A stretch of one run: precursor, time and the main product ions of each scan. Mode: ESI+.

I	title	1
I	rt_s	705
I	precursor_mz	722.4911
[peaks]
117.0908(2%)
184.0730(9%)
251.0546(2%)
327.0816(6%)
328.0825(2%)
363.1706(2%)
383.1420(7%)
384.1464(3%)
439.2042(18%)
440.2072(7%)
495.2648(31%)
496.2704(10%)
551.3296(18%)
552.3281(10%)
553.3260(2%)
577.5201(3%)
578.5188(9%)
579.5240(2%)
607.3901(24%)
608.4010(11%)
663.4557(49%)
664.4540(17%)
665.4714(4%)
685.4357(100%)
686.4387(31%)
687.4388(2%)
719.5651(3%)
720.5893(4%)

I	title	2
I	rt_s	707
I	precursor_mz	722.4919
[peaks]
184.0735(8%)
251.0462(4%)
327.0761(9%)
363.1681(2%)
383.1396(12%)
384.1440(4%)
439.2032(22%)
440.2063(10%)
441.2076(2%)
495.2675(42%)
496.2682(6%)
497.2874(2%)
551.3287(29%)
552.3322(12%)
577.5236(2%)
578.5182(4%)
607.3917(30%)
608.3974(10%)
609.3979(2%)
663.4548(52%)
664.4553(28%)
665.4618(7%)
685.4345(100%)
686.4377(30%)
687.4567(2%)
719.5339(3%)
719.5616(3%)
720.5918(3%)

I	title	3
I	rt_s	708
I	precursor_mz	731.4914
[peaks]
184.0723(61%)
185.0746(6%)
232.2106(3%)
236.1477(5%)
264.2676(7%)
282.2791(11%)
300.2846(7%)
331.1965(5%)
474.3796(3%)
495.2677(6%)
536.5052(4%)
554.5085(8%)
572.4719(4%)
572.5263(18%)
573.5401(5%)
589.5253(3%)
664.4695(3%)
686.3698(3%)
686.4365(51%)
687.3757(4%)
687.4419(100%)
688.4426(18%)
689.4507(3%)
728.5480(3%)
728.6171(3%)
729.5202(3%)
729.5726(3%)
731.4937(20%)

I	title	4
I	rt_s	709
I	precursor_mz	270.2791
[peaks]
83.0870(12%)
85.0998(12%)
121.0905(6%)
135.1177(7%)
198.2167(7%)
205.1968(12%)
213.1236(5%)
230.1367(8%)
239.0948(8%)
243.2328(18%)
243.2986(10%)
244.2363(9%)
261.2475(18%)
270.2766(100%)

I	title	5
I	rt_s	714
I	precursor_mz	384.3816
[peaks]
95.0833(7%)
105.0695(5%)
109.0627(7%)
117.0716(8%)
121.0566(5%)
137.0839(10%)
137.1311(6%)
177.0930(6%)
200.9856(5%)
208.0213(6%)
213.9377(7%)
216.9567(5%)
222.9504(11%)
227.1754(6%)
240.9941(6%)
251.0802(8%)
309.9013(5%)
323.3242(9%)
337.8764(8%)
343.3194(6%)
344.2067(7%)
366.3438(7%)
366.3785(16%)
367.3596(6%)
382.2578(11%)
382.3345(5%)
382.4422(7%)
384.3837(100%)

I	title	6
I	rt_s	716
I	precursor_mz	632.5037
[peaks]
95.0856(2%)
97.1009(1%)
109.1016(2%)
137.1314(1%)
177.0542(1%)
183.1735(3%)
202.1195(1%)
211.2056(1%)
226.2188(6%)
239.2370(4%)
254.2475(2%)
257.2135(2%)
282.2823(2%)
313.2731(1%)
338.1770(2%)
349.1833(1%)
366.2119(1%)
495.4413(100%)
496.4440(14%)
616.4735(3%)
617.4698(1%)
632.5068(15%)

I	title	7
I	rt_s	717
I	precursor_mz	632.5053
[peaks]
109.1013(1%)
123.1158(2%)
151.0760(2%)
177.0560(2%)
183.1750(5%)
202.1225(3%)
211.2085(2%)
226.2158(5%)
239.2383(3%)
240.2431(1%)
254.2465(1%)
257.2089(3%)
267.2482(1%)
297.1467(1%)
313.2787(2%)
324.1570(1%)
338.1768(2%)
366.2050(2%)
495.4406(100%)
496.4424(13%)
616.4683(4%)
617.4777(2%)
632.5056(22%)

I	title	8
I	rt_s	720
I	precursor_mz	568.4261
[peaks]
95.0838(7%)
119.0870(12%)
133.1017(10%)
135.0799(7%)
143.0828(9%)
145.1013(9%)
147.1181(9%)
157.1000(8%)
169.1033(10%)
173.1283(7%)
175.1488(10%)
183.1181(6%)
185.1309(12%)
187.1488(10%)
195.1181(5%)
199.1176(6%)
209.1298(13%)
211.1428(7%)
224.1523(6%)
225.1653(5%)
237.1545(6%)
255.2091(6%)
270.1974(6%)
283.2053(13%)
476.3647(15%)
489.3860(7%)
565.6007(6%)
568.4290(100%)

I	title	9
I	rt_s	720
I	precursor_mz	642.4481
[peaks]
123.1146(13%)
264.2649(15%)
300.2889(15%)
318.2982(11%)
335.1499(16%)
336.1194(13%)
336.1629(12%)
347.2594(12%)
349.1674(56%)
350.1736(19%)
351.1731(21%)
364.1862(11%)
366.1989(28%)
376.1915(13%)
404.2242(32%)
405.2237(22%)
472.2806(87%)
473.2860(25%)
601.5229(12%)
609.4109(20%)
624.3146(12%)
624.4444(100%)
625.4479(82%)
626.4146(12%)
640.4133(24%)
640.6214(18%)
640.8976(16%)
642.4504(67%)

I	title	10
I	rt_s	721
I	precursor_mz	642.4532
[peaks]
202.1217(10%)
216.1401(13%)
282.2760(8%)
306.1474(8%)
335.1526(12%)
336.1555(18%)
347.2549(18%)
348.1558(9%)
349.1646(36%)
351.1826(13%)
362.1718(14%)
364.1950(22%)
365.1970(9%)
366.2039(11%)
404.2193(25%)
405.2245(9%)
472.2822(54%)
473.2889(9%)
540.3535(11%)
609.4180(17%)
624.3820(8%)
624.4431(100%)
625.4426(29%)
626.4240(23%)
627.4190(8%)
640.4160(12%)
640.9189(10%)
642.4546(86%)

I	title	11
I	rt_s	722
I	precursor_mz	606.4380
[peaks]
175.1057(8%)
204.1061(6%)
217.1263(6%)
219.7943(7%)
233.1735(7%)
235.1613(12%)
258.1477(7%)
276.1606(21%)
304.1498(13%)
322.1655(100%)
323.1679(20%)
334.2359(16%)
348.2599(9%)
349.2779(7%)
352.2570(7%)
388.2867(14%)
389.2840(6%)
434.2843(17%)
435.2819(6%)
546.4119(16%)
570.5855(7%)
587.4530(6%)
590.4811(8%)
603.4085(13%)
603.5368(7%)
604.4115(8%)
604.4629(26%)
606.4360(78%)

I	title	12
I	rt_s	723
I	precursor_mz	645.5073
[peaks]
95.0851(4%)
202.1226(12%)
321.2450(23%)
322.2433(4%)
340.2651(4%)
347.2553(45%)
348.1587(6%)
348.2532(7%)
349.1669(5%)
350.1752(10%)
351.1813(7%)
404.2261(9%)
472.2860(10%)
473.2841(11%)
474.3015(3%)
604.5186(3%)
609.4140(10%)
624.4449(20%)
625.4363(11%)
626.4464(7%)
626.4731(5%)
627.4885(4%)
642.4582(29%)
642.5573(4%)
643.3930(4%)
643.4648(21%)
643.6319(3%)
645.5068(100%)

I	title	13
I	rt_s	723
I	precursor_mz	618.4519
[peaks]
87.0450(4%)
135.0798(9%)
137.1107(5%)
137.1322(4%)
151.0782(6%)
160.0787(6%)
161.0959(6%)
163.0739(4%)
175.1080(5%)
176.0728(16%)
176.1128(5%)
186.9605(4%)
188.0713(13%)
224.2326(5%)
287.9445(6%)
299.2530(13%)
310.9998(4%)
338.2166(5%)
538.1613(4%)
575.4363(8%)
590.4614(30%)
591.4698(9%)
604.4714(11%)
605.4838(6%)
615.4344(7%)
615.4877(9%)
616.4690(10%)
618.4513(100%)

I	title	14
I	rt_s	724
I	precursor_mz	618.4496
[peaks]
123.0828(4%)
128.1509(4%)
135.0777(8%)
151.0734(4%)
160.0735(4%)
175.1078(6%)
176.0717(16%)
188.0688(7%)
190.0797(4%)
199.1131(4%)
246.9270(4%)
287.9457(4%)
299.2571(16%)
573.3698(5%)
574.3831(5%)
575.4324(12%)
590.4552(21%)
591.4562(7%)
600.4935(7%)
604.4717(24%)
605.4835(6%)
615.4417(7%)
615.4823(9%)
615.5842(6%)
615.9306(4%)
616.4828(5%)
616.5640(4%)
618.4516(100%)

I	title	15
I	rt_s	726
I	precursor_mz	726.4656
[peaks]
251.0476(1%)
327.0778(4%)
328.0838(1%)
383.1385(5%)
384.1409(3%)
385.1494(1%)
439.2033(11%)
440.2051(6%)
441.2104(1%)
495.2649(11%)
496.2702(10%)
497.2693(2%)
551.3296(7%)
552.3289(13%)
553.3301(3%)
583.4789(1%)
607.3954(7%)
608.3393(1%)
608.3966(9%)
609.3945(1%)
663.4526(9%)
664.4579(27%)
665.4641(7%)
666.4478(1%)
685.3147(2%)
685.4352(100%)
686.4394(35%)
687.4418(9%)

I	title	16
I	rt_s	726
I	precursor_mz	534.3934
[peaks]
173.1335(5%)
278.1159(5%)
280.0997(7%)
292.1370(4%)
293.1093(7%)
294.1107(21%)
308.1303(26%)
309.1438(6%)
322.1393(7%)
334.2019(5%)
336.1644(5%)
350.1725(8%)
364.1927(7%)
365.2119(5%)
378.2062(11%)
379.1886(5%)
392.2404(6%)
404.2528(4%)
406.2391(8%)
407.2386(6%)
420.2490(4%)
435.2686(6%)
476.3117(8%)
490.3285(6%)
504.3567(4%)
531.3744(6%)
531.4216(5%)
534.3933(100%)

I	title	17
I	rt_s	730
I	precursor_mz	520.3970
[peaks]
97.1034(3%)
145.0295(2%)
149.0980(5%)
175.1330(2%)
190.1228(6%)
191.1060(14%)
192.1140(3%)
193.0145(2%)
201.0361(3%)
201.1146(3%)
208.0612(3%)
208.1330(7%)
209.1189(6%)
216.1375(6%)
217.1401(3%)
237.1130(5%)
250.1430(43%)
251.1478(12%)
278.1369(16%)
293.0630(3%)
296.1501(9%)
366.3140(3%)
408.2838(5%)
409.2710(3%)
453.7471(3%)
476.2950(2%)
504.8829(2%)
520.4011(100%)

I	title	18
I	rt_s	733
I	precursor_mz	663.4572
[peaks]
95.0850(6%)
149.1312(6%)
205.1973(7%)
251.0490(7%)
268.2634(8%)
299.2605(10%)
300.2613(7%)
327.0793(16%)
328.0819(9%)
334.1458(6%)
343.2647(16%)
349.1705(10%)
383.1371(15%)
439.2020(24%)
495.2662(54%)
496.2658(19%)
521.4566(100%)
522.4588(31%)
522.5193(10%)
551.3292(43%)
552.3259(19%)
607.3862(27%)
608.4055(9%)
628.4678(15%)
629.4781(9%)
646.4746(11%)
661.5032(6%)
663.4499(50%)

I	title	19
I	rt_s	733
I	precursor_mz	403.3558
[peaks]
96.0545(2%)
111.0401(5%)
123.0439(55%)
124.0508(7%)
137.0602(3%)
143.0848(3%)
145.0462(2%)
151.0709(2%)
158.1111(3%)
161.0978(3%)
170.0033(3%)
207.1467(3%)
220.0461(2%)
223.1013(2%)
225.1032(2%)
261.1824(4%)
267.0872(2%)
277.2184(5%)
281.2155(2%)
291.2425(3%)
292.2051(2%)
345.3027(3%)
347.2921(3%)
364.7213(3%)
401.2077(3%)
401.3318(2%)
401.8095(2%)
403.3571(100%)

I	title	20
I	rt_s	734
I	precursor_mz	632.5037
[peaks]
81.0727(2%)
151.0753(3%)
161.1315(3%)
177.0893(4%)
202.1227(13%)
283.1166(3%)
306.1481(4%)
322.1416(5%)
334.1528(5%)
338.1732(7%)
339.1820(4%)
348.2602(4%)
349.1784(6%)
351.1851(5%)
353.2005(3%)
366.2059(14%)
367.2119(4%)
495.4440(4%)
496.0045(2%)
496.4464(3%)
588.4409(4%)
589.4418(3%)
614.4833(3%)
616.4713(19%)
617.4808(9%)
629.4943(5%)
630.4862(5%)
632.5044(100%)

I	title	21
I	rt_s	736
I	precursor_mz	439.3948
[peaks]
105.0783(42%)
133.0972(35%)
136.1222(34%)
137.1352(57%)
147.1188(49%)
149.1330(42%)
151.1497(66%)
152.1546(30%)
157.1013(46%)
159.1161(32%)
203.1744(37%)
205.1201(34%)
207.1688(52%)
215.1864(31%)
217.1980(90%)
219.1445(31%)
219.2083(48%)
224.7505(31%)
231.2082(42%)
232.2094(31%)
233.2339(49%)
303.0562(46%)
349.1572(33%)
353.3314(41%)
421.3838(64%)
436.0995(31%)
437.3248(100%)
437.7366(40%)

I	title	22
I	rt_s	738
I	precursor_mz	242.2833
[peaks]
182.1999(9%)
200.9927(7%)
242.2815(100%)

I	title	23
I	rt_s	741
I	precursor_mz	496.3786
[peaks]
146.0932(1%)
157.0900(2%)
172.0763(4%)
173.0842(6%)
174.0780(2%)
186.0881(4%)
188.0394(2%)
188.1059(6%)
195.1279(2%)
197.9453(2%)
201.1140(59%)
202.1190(11%)
216.0726(2%)
216.1375(100%)
217.1426(11%)
218.1160(2%)
234.1473(6%)
235.1277(1%)
253.1374(1%)
432.9041(2%)
448.2507(2%)
453.3232(2%)
454.3289(2%)
493.3048(4%)
494.2156(2%)
494.3700(3%)
494.5707(2%)
496.3796(17%)

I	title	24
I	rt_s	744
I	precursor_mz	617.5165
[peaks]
81.0698(7%)
163.0260(6%)
187.1416(5%)
188.1065(8%)
202.1232(31%)
216.1427(14%)
217.1457(7%)
267.2254(4%)
288.8467(5%)
292.1383(8%)
337.2706(19%)
338.2759(5%)
435.7512(5%)
507.4364(5%)
562.4255(6%)
576.4376(15%)
577.4504(8%)
591.4674(5%)
592.5035(6%)
599.5078(15%)
600.4639(6%)
604.4736(100%)
605.4759(43%)
606.4713(5%)
614.4594(8%)
615.4254(6%)
615.5399(5%)
617.5083(41%)

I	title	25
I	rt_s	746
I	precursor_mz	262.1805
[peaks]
161.0944(6%)
164.1073(10%)
189.0901(12%)
192.0894(6%)
205.1198(7%)
210.8857(4%)
220.1319(5%)
220.1679(4%)
227.1354(7%)
245.1469(7%)
249.9197(5%)
260.0918(3%)
262.1797(100%)

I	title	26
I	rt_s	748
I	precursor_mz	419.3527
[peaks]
111.0391(1%)
124.9961(1%)
125.0612(8%)
133.0888(2%)
141.0519(3%)
149.0185(1%)
150.0932(1%)
151.1483(1%)
153.0543(100%)
154.0594(3%)
181.0132(2%)
183.1382(2%)
192.0863(1%)
209.0419(1%)
224.1347(1%)
234.0810(2%)
237.1368(1%)
241.8876(2%)
249.2329(2%)
363.1433(1%)
375.2157(1%)
376.3386(1%)
389.7147(1%)
417.1411(2%)
417.2115(2%)
417.2747(1%)
417.3630(2%)
419.3499(72%)

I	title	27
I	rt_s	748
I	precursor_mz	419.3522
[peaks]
123.1167(1%)
125.0605(5%)
141.0523(1%)
149.0244(3%)
151.0768(2%)
153.0545(100%)
154.0569(5%)
178.1042(1%)
181.8227(1%)
195.1015(2%)
265.1821(1%)
357.2488(1%)
385.2741(1%)
396.2762(1%)
400.2319(1%)
404.7144(2%)
417.3330(1%)
417.3722(1%)
419.3513(98%)

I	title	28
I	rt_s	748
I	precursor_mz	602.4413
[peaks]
83.0885(2%)
97.0638(2%)
97.1013(2%)
155.1075(2%)
165.0935(3%)
197.1512(2%)
212.1115(2%)
242.1160(2%)
253.2146(2%)
264.1342(2%)
322.1467(2%)
334.2471(4%)
336.2495(2%)
376.1897(6%)
378.1785(2%)
404.2309(2%)
435.2823(3%)
474.3020(2%)
488.2917(3%)
490.3142(7%)
491.3106(3%)
493.2812(2%)
546.3853(3%)
558.4584(3%)
599.4582(5%)
600.4274(31%)
600.5290(3%)
602.4363(100%)

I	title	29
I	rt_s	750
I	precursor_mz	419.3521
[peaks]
87.0567(2%)
121.1021(1%)
125.0603(7%)
130.0646(1%)
133.0965(1%)
144.0730(2%)
153.0546(100%)
154.0609(6%)
165.0555(2%)
167.0714(2%)
168.0363(1%)
179.0768(1%)
180.0360(2%)
181.0086(1%)
181.0909(1%)
191.0063(1%)
273.1968(1%)
288.1005(1%)
293.2102(1%)
321.1426(1%)
321.2422(1%)
328.6648(2%)
355.2612(1%)
355.7440(2%)
377.3124(1%)
417.2098(2%)
417.2496(3%)
419.3510(66%)

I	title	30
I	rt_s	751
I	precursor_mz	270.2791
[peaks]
85.1012(16%)
150.9768(6%)
187.9868(5%)
268.2637(5%)
270.2768(100%)

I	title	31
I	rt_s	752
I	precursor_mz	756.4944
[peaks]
87.0440(34%)
137.0647(5%)
184.0736(79%)
185.0790(7%)
185.9874(5%)
203.1212(5%)
261.1836(6%)
267.1755(7%)
313.2845(5%)
361.2869(7%)
375.3038(4%)
383.2572(5%)
438.2940(5%)
611.5108(8%)
612.4990(12%)
719.5220(13%)
720.5369(5%)
731.5493(5%)
733.4893(8%)
733.9910(17%)
753.4786(5%)
753.5228(17%)
753.5878(7%)
754.0170(42%)
754.5159(54%)
754.5839(29%)
754.8445(8%)
756.4927(100%)

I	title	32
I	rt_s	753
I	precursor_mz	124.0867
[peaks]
123.0875(17%)
123.9011(4%)
123.9658(10%)
124.0855(100%)

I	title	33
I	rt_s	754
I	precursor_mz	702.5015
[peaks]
117.0932(4%)
161.1030(6%)
184.0752(6%)
252.2662(11%)
263.2375(4%)
264.2682(53%)
265.2766(6%)
266.2781(5%)
282.2754(5%)
300.2583(4%)
306.2753(4%)
325.2306(4%)
355.2681(4%)
502.4977(6%)
520.5132(20%)
521.5073(6%)
534.3360(4%)
561.4236(5%)
561.4868(100%)
562.4913(56%)
564.5366(7%)
682.5618(20%)
683.5618(7%)
684.5861(5%)
698.9539(9%)
699.4724(9%)
700.4766(11%)
702.5059(46%)

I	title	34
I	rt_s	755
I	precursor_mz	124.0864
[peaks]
123.0897(12%)
123.9595(14%)
124.0591(6%)
124.0865(100%)

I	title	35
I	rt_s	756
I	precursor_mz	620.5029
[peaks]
81.0683(3%)
117.0925(4%)
133.0823(3%)
174.0917(4%)
177.0887(3%)
179.1391(3%)
188.1084(8%)
202.1231(18%)
216.1410(3%)
217.1465(12%)
245.2308(3%)
293.1001(5%)
338.2762(3%)
411.9779(3%)
417.0423(3%)
560.4479(5%)
561.4559(4%)
564.4312(3%)
576.4455(8%)
577.4476(5%)
593.4863(3%)
601.4830(3%)
604.4702(44%)
605.4832(27%)
617.4958(5%)
618.4445(10%)
618.4923(13%)
620.5012(100%)

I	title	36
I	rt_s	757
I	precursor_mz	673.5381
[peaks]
123.1168(6%)
141.1281(8%)
149.1343(6%)
209.1215(5%)
213.1707(7%)
245.1494(6%)
245.2253(11%)
253.2483(9%)
263.2370(10%)
281.2450(8%)
282.2450(6%)
299.2585(100%)
300.2650(25%)
313.2699(5%)
354.2606(5%)
355.2621(21%)
356.2703(10%)
357.2458(6%)
357.2796(75%)
358.2791(13%)
359.2901(6%)
415.2868(7%)
535.4690(30%)
536.4623(12%)
670.5061(9%)
670.6248(9%)
671.4946(15%)
671.6274(9%)

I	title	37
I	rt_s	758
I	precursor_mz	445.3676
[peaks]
108.0938(11%)
119.0856(11%)
121.1028(22%)
125.0940(12%)
135.1180(25%)
137.0630(12%)
139.0732(50%)
165.0566(17%)
165.0881(25%)
189.1248(16%)
221.2218(13%)
253.1196(16%)
266.1851(12%)
289.2724(12%)
289.2980(28%)
289.8317(13%)
307.3041(34%)
308.2975(15%)
331.2993(12%)
399.2390(12%)
399.3703(11%)
417.3706(57%)
418.3740(17%)
427.3535(15%)
428.3159(14%)
443.2867(11%)
443.3268(30%)
445.3615(100%)

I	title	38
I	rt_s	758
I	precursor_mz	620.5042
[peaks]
81.0318(3%)
99.1183(3%)
121.0604(3%)
160.9712(4%)
188.1090(4%)
202.1191(19%)
246.9206(4%)
264.2710(4%)
273.1931(5%)
279.2285(5%)
349.1812(5%)
360.2528(3%)
374.2317(3%)
469.1720(4%)
490.9473(4%)
573.2954(4%)
576.4360(9%)
590.4409(5%)
592.4615(4%)
602.4558(4%)
603.4467(5%)
604.4730(55%)
605.4752(27%)
606.4630(4%)
617.4824(8%)
617.5389(5%)
618.4546(35%)
620.4999(100%)

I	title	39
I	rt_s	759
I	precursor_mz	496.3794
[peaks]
95.0859(5%)
123.1187(3%)
137.0957(3%)
144.0847(4%)
155.0179(3%)
161.0963(5%)
173.0884(6%)
188.1068(68%)
189.1152(4%)
189.1309(6%)
190.0876(12%)
191.0970(4%)
216.1375(96%)
216.1969(3%)
217.1217(13%)
217.1388(13%)
218.1163(19%)
219.1151(6%)
234.1483(100%)
235.1527(10%)
319.2879(3%)
431.3462(3%)
453.3370(12%)
454.3329(4%)
475.4104(3%)
493.3271(7%)
494.3127(5%)
496.3781(86%)

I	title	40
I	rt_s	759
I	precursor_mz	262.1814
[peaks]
119.0887(5%)
135.9945(13%)
148.0782(5%)
149.0155(13%)
150.9781(8%)
155.9815(8%)
164.1048(6%)
190.0854(10%)
245.8756(9%)
246.1666(8%)
262.1776(100%)

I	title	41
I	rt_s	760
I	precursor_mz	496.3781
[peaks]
81.0696(3%)
161.0934(8%)
173.0845(3%)
174.0967(4%)
187.0380(3%)
188.1071(56%)
189.1267(11%)
190.0850(11%)
192.1020(3%)
196.0982(3%)
198.0894(3%)
203.1260(3%)
216.1375(96%)
217.1183(13%)
217.1430(16%)
218.1192(19%)
219.1210(6%)
234.1483(100%)
235.1510(18%)
351.1701(3%)
453.3249(7%)
454.3535(5%)
478.4716(3%)
493.3035(7%)
493.3333(4%)
494.3087(7%)
494.3831(5%)
496.3766(74%)

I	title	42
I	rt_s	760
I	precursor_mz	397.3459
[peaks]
81.0722(46%)
83.0854(56%)
95.0856(63%)
97.0620(74%)
109.0627(100%)
117.0697(38%)
123.0822(35%)
140.1167(44%)
143.1065(36%)
149.1311(98%)
161.1333(38%)
169.0464(43%)
174.7864(48%)
175.1501(33%)
177.1288(77%)
186.1384(46%)
227.1631(35%)
239.1798(54%)
269.2248(74%)
301.2632(43%)
351.3047(36%)
353.7017(46%)
371.3023(62%)
379.3275(67%)
395.1588(40%)
395.2106(33%)
395.2916(49%)
395.3378(37%)

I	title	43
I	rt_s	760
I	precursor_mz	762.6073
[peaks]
87.0446(7%)
117.0894(5%)
121.1012(4%)
184.0727(93%)
185.0748(8%)
264.2685(20%)
282.2799(31%)
283.2809(6%)
300.2946(15%)
301.2909(7%)
310.3123(6%)
337.2824(5%)
505.3400(4%)
523.4713(16%)
524.4791(7%)
564.5370(8%)
565.5413(4%)
582.5467(34%)
583.5497(20%)
600.4854(3%)
600.5572(100%)
601.4617(4%)
601.5638(20%)
602.5617(5%)
623.5132(4%)
708.4506(4%)
759.5746(11%)
760.5754(18%)

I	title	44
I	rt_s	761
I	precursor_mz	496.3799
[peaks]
87.0452(7%)
118.0776(8%)
121.1058(9%)
143.1061(8%)
155.0116(7%)
159.0982(7%)
161.0891(20%)
163.0687(7%)
188.1064(43%)
189.1100(16%)
214.2316(7%)
216.1036(10%)
216.1413(100%)
217.1427(10%)
234.1489(70%)
235.1525(29%)
261.1068(7%)
264.2714(9%)
283.3017(9%)
322.3553(8%)
401.7454(8%)
431.3653(8%)
453.3268(14%)
461.4697(7%)
493.3937(7%)
494.2352(7%)
494.3144(11%)
496.3790(73%)

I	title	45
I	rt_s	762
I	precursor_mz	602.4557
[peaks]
135.0825(1%)
173.0881(2%)
188.1073(2%)
204.1012(6%)
321.1324(1%)
322.1440(6%)
323.1477(7%)
334.1454(4%)
348.1592(7%)
349.1639(2%)
376.1890(4%)
377.1983(2%)
390.2164(1%)
391.2146(2%)
404.2278(3%)
405.2347(2%)
432.2545(2%)
433.2562(2%)
446.2666(2%)
460.2881(2%)
474.3008(2%)
502.3323(3%)
516.3489(4%)
517.3519(2%)
530.3623(3%)
544.3812(3%)
572.4153(2%)
602.4566(100%)

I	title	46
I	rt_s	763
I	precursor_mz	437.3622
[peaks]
85.0997(33%)
123.0839(16%)
141.1626(22%)
151.0725(56%)
163.0760(47%)
165.0901(73%)
169.0891(22%)
177.0926(100%)
178.0972(18%)
181.0872(24%)
191.1057(21%)
197.1313(17%)
215.1437(18%)
219.1423(24%)
233.1517(23%)
237.1499(18%)
247.1722(22%)
251.1642(32%)
265.1777(35%)
279.1957(44%)
293.2075(26%)
307.2267(49%)
321.2450(22%)
373.3008(52%)
391.3229(46%)
419.3408(22%)
435.3848(16%)
437.3607(40%)

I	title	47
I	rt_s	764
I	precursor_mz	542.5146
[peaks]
81.0695(1%)
83.0867(1%)
123.1170(1%)
149.1345(2%)
237.2209(1%)
238.2550(1%)
239.2524(1%)
240.2696(2%)
252.2673(10%)
253.2706(2%)
254.2474(3%)
256.2654(2%)
266.2815(1%)
270.2814(15%)
271.2791(3%)
272.2522(1%)
284.2931(2%)
288.2862(2%)
302.3104(1%)
312.2903(1%)
488.4789(1%)
506.4903(9%)
507.4914(2%)
524.5045(37%)
525.5042(10%)
540.4352(1%)
540.5411(1%)
542.5144(100%)

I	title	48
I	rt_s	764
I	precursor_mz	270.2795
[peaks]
95.0821(7%)
114.0906(5%)
143.1091(3%)
187.1162(6%)
211.1293(7%)
212.2108(6%)
226.2514(12%)
270.2788(100%)

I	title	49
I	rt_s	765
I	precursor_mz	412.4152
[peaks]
84.0582(3%)
138.1290(4%)
143.0066(3%)
145.0522(4%)
149.1322(2%)
151.0747(2%)
175.1474(2%)
181.1633(3%)
186.1337(3%)
194.1094(3%)
198.1156(3%)
241.0659(1%)
250.1205(2%)
254.1805(2%)
271.1476(2%)
285.0267(2%)
298.8956(2%)
301.1683(4%)
329.1486(4%)
354.1732(2%)
378.7247(2%)
393.3538(2%)
394.4080(10%)
395.3830(12%)
396.3974(2%)
410.2175(5%)
410.3374(4%)
412.4138(100%)

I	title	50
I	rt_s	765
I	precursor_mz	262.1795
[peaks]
148.1194(5%)
149.0593(5%)
149.0898(4%)
161.0996(13%)
162.1033(4%)
164.1054(4%)
165.0929(5%)
189.0959(5%)
212.8807(4%)
259.0119(2%)
260.1183(5%)
262.1814(100%)

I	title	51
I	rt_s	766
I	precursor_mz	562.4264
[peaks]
267.1280(2%)
278.1203(2%)
280.0942(4%)
294.1139(10%)
295.1219(5%)
296.1262(3%)
308.1274(17%)
309.1326(5%)
322.1411(2%)
350.1779(3%)
351.1802(3%)
364.1894(9%)
378.2032(9%)
392.2204(5%)
393.2232(3%)
406.2402(5%)
420.2480(3%)
421.2550(2%)
434.2659(2%)
448.2834(3%)
462.3002(3%)
490.3222(2%)
504.3481(3%)
546.3987(3%)
548.4114(2%)
559.3824(3%)
560.4194(2%)
562.4270(100%)

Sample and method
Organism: Mus musculus
Instrument: Bruker impact HD (Q-TOF)
Time: embryonic day 15.5
Title: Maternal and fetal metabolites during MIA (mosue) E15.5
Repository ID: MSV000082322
